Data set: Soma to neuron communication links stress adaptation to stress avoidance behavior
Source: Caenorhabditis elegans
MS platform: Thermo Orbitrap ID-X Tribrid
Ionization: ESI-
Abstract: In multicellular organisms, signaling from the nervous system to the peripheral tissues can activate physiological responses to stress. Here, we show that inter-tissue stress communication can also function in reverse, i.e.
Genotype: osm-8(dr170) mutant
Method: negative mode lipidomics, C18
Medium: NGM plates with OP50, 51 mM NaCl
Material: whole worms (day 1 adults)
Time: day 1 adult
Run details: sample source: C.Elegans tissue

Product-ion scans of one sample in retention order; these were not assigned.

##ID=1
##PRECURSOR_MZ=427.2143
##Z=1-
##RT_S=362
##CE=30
#Mass;Abund
427.216;999
59.014;78
64.041;33
388.340;32
134.956;30

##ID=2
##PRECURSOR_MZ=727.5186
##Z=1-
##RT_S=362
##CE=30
#Mass;Abund
359.154;999
427.217;615
443.246;430
283.262;88
197.132;87
158.976;79
188.935;79
357.825;77

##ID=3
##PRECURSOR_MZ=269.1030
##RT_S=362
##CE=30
#Mass;Abund
55.077;999

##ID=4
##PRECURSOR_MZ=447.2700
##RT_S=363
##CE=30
#Mass;Abund
363.151;999
431.216;763
283.265;384
365.269;321
362.155;315
59.014;275
141.017;239
61.988;110
148.933;98
162.957;90

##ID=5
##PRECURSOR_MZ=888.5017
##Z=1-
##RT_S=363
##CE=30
#Mass;Abund
359.154;999
360.156;750
427.218;650
444.251;593
428.219;524
443.251;386
371.186;211
190.774;183

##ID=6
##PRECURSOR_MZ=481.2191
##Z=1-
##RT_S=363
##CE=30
#Mass;Abund
319.223;999
250.925;910
59.014;868

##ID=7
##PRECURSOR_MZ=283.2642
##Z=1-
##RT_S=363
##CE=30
#Mass;Abund
283.264;999
283.347;8
283.199;7
283.184;5
283.328;5

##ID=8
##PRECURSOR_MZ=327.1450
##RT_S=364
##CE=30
#Mass;Abund
59.014;999

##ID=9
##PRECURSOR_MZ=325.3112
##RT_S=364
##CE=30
#Mass;Abund
325.313;999
281.214;156
226.045;130

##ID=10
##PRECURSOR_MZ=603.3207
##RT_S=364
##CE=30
#Mass;Abund
97.066;999
159.066;437
158.054;375
450.404;372
551.754;355

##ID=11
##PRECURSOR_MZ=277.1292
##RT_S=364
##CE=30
#Mass;Abund
59.014;999
249.902;376
79.080;305

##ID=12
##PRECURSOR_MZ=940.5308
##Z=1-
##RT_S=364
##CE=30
#Mass;Abund
141.017;999
163.304;79
615.537;77

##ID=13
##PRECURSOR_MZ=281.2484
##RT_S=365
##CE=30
#Mass;Abund
281.249;999
199.098;5

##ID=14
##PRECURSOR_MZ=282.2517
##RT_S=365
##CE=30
#Mass;Abund
282.252;999
54.295;77
101.593;76
58.549;71
171.796;70
91.224;68

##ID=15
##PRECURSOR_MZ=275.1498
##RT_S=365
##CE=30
#Mass;Abund
275.152;999
59.014;862
143.072;500
87.009;414
73.029;352
173.221;300
230.000;288
70.985;258
147.810;257

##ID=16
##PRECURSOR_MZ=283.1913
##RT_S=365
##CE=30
#Mass;Abund
283.264;999
283.347;8
283.199;7
283.328;5

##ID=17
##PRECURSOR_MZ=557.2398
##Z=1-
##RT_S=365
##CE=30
#Mass;Abund
112.985;999
68.996;175
60.984;151
328.913;150
132.843;145

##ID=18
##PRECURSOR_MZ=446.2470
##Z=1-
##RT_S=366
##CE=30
#Mass;Abund
59.014;999
61.989;560
128.021;510
193.176;442
201.851;431
240.793;428
270.898;418

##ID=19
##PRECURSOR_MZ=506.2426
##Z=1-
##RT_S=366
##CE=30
#Mass;Abund
61.988;999
158.979;63
77.407;62
292.539;57
172.295;54
126.469;53
55.420;52
91.576;50
77.025;48

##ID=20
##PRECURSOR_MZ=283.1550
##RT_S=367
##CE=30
#Mass;Abund
283.264;999
283.347;7

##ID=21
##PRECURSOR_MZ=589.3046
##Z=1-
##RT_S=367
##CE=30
#Mass;Abund
145.051;999
87.009;799
283.265;752
225.150;382
334.280;325

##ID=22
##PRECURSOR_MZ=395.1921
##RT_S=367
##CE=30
#Mass;Abund
305.509;999
66.412;995
265.840;958
51.953;941
97.814;941
108.424;917

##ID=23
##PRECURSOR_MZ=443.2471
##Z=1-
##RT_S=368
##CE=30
#Mass;Abund
359.153;999
427.216;574
443.247;60
360.155;42
428.217;26

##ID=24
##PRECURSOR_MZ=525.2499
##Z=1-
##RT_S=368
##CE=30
#Mass;Abund
359.154;999
465.231;772
427.217;620
443.251;265
466.234;151
478.500;136
59.014;135
502.999;133
172.065;128
61.989;128

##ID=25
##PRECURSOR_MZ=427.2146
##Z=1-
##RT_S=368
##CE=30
#Mass;Abund
427.215;999
59.014;126
75.009;102
73.894;72
87.009;69

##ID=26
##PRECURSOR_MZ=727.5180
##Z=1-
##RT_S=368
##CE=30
#Mass;Abund
359.153;999
427.214;993
443.249;474
275.202;217
124.935;181
515.524;166
484.189;158

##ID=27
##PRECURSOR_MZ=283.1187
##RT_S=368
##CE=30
#Mass;Abund
283.264;999
283.347;8
282.252;5

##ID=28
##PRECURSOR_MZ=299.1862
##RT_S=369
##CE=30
#Mass;Abund
217.004;999
299.189;957
59.014;638
182.017;256

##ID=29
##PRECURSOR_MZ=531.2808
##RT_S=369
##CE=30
#Mass;Abund
87.009;999
122.718;534
68.074;467

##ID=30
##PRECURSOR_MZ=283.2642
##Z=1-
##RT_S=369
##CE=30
#Mass;Abund
283.264;999
283.347;7
283.328;5

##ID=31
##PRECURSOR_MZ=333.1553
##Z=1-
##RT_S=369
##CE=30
#Mass;Abund
59.014;999
87.009;611
333.152;608
113.061;370
137.893;279
97.067;251

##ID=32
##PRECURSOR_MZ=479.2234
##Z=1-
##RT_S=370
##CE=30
#Mass;Abund
59.014;999
103.353;684
54.127;649
54.856;626
408.672;619

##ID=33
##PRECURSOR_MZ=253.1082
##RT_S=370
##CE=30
#Mass;Abund
209.154;999
127.078;175
103.658;159
54.416;148

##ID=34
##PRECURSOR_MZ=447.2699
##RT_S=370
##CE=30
#Mass;Abund
283.264;999
365.269;643
363.153;426
59.014;415
431.217;329
141.017;315
107.117;143
50.027;140
172.155;133
223.028;127

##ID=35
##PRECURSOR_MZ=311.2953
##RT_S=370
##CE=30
#Mass;Abund
311.296;999
223.205;198

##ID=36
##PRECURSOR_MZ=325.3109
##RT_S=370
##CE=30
#Mass;Abund
325.313;999
194.887;134

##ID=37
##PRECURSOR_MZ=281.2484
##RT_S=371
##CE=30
#Mass;Abund
281.249;999
199.098;6

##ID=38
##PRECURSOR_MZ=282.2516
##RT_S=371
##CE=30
#Mass;Abund
282.252;999
83.050;105
52.899;81
279.849;73
82.880;63

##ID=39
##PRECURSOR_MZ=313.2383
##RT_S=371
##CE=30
#Mass;Abund
59.014;999
313.240;645
91.022;421
87.009;406
255.197;212

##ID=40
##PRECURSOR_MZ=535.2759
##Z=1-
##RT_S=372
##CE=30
#Mass;Abund
59.014;999
479.561;806
73.029;732
72.998;655
85.107;629
225.090;614

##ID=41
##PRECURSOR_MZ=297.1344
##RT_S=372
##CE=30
#Mass;Abund
101.850;999

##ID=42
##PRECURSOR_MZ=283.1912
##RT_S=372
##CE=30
#Mass;Abund
283.264;999
283.347;7
283.183;7
283.199;7

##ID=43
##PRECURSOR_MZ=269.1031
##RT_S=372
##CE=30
#Mass;Abund
143.071;999

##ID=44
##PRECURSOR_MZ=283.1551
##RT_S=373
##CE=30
#Mass;Abund
283.264;999
283.347;8
283.183;7

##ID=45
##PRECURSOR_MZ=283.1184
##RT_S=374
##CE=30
#Mass;Abund
283.264;999
283.347;8
283.183;7

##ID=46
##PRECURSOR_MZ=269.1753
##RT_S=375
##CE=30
#Mass;Abund
269.177;999
234.262;500

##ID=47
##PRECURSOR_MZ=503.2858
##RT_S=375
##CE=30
#Mass;Abund
59.014;999
61.988;611
503.285;503
87.009;418
278.059;400
61.017;390
55.890;390
314.208;379
157.857;377
107.880;356

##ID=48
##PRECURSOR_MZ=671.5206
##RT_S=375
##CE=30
#Mass;Abund
283.264;999
365.268;510
589.514;424
284.268;86
366.270;54
100.934;52
590.509;51
633.751;48
288.863;42
581.908;39

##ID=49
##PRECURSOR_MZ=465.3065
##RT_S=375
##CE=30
#Mass;Abund
59.014;999
61.988;686
283.266;663
87.009;285
405.292;252
76.107;232
61.978;207

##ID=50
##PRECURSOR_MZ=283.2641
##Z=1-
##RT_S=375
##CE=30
#Mass;Abund
283.264;999
283.347;7
283.183;6

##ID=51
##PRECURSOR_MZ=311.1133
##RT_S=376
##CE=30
#Mass;Abund
223.205;999

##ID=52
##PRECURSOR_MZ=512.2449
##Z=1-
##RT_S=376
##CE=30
#Mass;Abund
283.263;999
59.014;897
61.988;368
152.946;141
214.847;130
97.970;118
361.847;117
239.979;115
148.922;114

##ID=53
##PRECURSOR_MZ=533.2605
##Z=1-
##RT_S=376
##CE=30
#Mass;Abund
59.014;999
61.988;876
145.025;487
267.830;454

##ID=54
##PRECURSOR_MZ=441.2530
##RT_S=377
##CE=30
#Mass;Abund
441.253;999
59.014;194
283.266;159
61.988;113
139.929;71

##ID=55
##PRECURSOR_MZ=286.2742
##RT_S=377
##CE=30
#Mass;Abund
286.274;999
59.014;177
87.009;73
244.947;53

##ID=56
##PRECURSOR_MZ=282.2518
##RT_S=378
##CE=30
#Mass;Abund
282.251;999
70.818;236
95.122;89

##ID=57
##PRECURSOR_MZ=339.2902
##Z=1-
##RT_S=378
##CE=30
#Mass;Abund
339.290;999
61.988;87
167.800;86
302.841;83
103.038;76
72.881;74
62.074;74

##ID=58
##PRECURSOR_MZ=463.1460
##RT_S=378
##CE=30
#Mass;Abund
283.264;999
431.155;166
59.014;95
61.988;57

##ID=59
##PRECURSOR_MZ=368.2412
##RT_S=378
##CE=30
#Mass;Abund
61.988;999
60.832;159
81.591;158
259.037;158
59.584;149
127.778;145
80.780;141

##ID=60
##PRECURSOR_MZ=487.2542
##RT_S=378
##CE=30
#Mass;Abund
59.014;999
283.265;562
373.103;412
458.830;358
140.939;343
394.222;340
